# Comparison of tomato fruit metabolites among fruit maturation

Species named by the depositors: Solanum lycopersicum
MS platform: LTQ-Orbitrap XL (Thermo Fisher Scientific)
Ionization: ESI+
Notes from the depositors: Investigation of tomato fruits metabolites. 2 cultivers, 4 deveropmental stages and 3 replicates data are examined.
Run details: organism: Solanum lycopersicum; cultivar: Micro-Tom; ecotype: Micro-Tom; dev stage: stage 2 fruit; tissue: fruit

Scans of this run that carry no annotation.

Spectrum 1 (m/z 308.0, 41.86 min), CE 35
228.7	20
289.9	42
290.8	100

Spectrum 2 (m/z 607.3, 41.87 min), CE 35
606.9	100

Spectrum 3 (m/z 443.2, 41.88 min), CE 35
442.9	100

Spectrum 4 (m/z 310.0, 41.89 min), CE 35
228.7	41
249.9	6
268.7	15
281.2	34
282.8	22
288.7	14
291.7	77
292.7	100
300.0	26

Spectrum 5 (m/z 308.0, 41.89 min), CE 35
209.9	35
244.0	13
262.9	9
265.7	100
271.7	14
272.3	21
276.2	8
279.9	78
280.9	8
282.0	7
288.0	15
291.8	36
302.8	17

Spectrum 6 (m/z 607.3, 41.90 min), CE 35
606.9	100

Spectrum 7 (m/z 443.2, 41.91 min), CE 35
442.9	100

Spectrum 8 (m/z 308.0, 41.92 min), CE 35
142.8	8
226.8	27
265.7	83
271.8	26
290.1	100
291.0	81
305.3	20

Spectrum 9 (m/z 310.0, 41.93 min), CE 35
123.9	22
252.1	22
263.7	52
281.7	24
284.0	12
291.8	100
300.8	13

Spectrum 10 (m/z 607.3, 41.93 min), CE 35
606.9	100

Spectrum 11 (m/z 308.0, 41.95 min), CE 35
255.0	16
262.0	15
266.1	32
266.8	35
272.3	48
279.7	60
284.9	7
290.7	100

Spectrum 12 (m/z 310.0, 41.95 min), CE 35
254.8	12
266.9	14
267.8	11
291.9	78
292.8	100

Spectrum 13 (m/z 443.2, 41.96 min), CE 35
442.9	100

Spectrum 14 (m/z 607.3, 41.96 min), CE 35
606.9	100

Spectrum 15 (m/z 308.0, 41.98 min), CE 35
248.7	11
250.0	10
253.2	23
281.0	9
290.8	100

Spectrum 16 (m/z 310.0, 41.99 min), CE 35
225.8	5
251.8	4
281.8	30
291.8	100
301.1	14

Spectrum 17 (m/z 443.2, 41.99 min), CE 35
442.8	100

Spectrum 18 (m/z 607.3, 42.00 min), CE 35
606.9	100

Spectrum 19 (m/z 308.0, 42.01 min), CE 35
216.8	8
248.9	21
272.1	29
273.1	6
279.7	73
289.8	100
290.8	60
299.3	30

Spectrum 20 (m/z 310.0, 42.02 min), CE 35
109.1	6
203.0	25
203.9	14
238.0	9
251.8	5
281.7	71
290.9	20
291.8	100
292.9	14

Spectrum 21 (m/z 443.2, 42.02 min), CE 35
442.8	100

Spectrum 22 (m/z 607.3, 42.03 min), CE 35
606.9	100

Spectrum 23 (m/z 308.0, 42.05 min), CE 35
233.8	61
262.2	17
265.7	100
272.2	41

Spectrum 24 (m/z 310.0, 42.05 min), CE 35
268.2	19
268.8	26
281.7	37
288.8	72
291.8	100
293.1	43

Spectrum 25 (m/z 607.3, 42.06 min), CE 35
606.9	100

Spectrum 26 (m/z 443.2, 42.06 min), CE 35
442.9	100

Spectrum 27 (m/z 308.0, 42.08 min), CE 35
265.8	34
271.2	13
272.3	22
280.8	100
299.2	35

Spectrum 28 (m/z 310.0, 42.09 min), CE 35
198.1	25
263.9	19
273.9	27
281.9	100
292.8	51

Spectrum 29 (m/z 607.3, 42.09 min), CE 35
606.8	100

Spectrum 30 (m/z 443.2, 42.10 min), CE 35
442.9	100
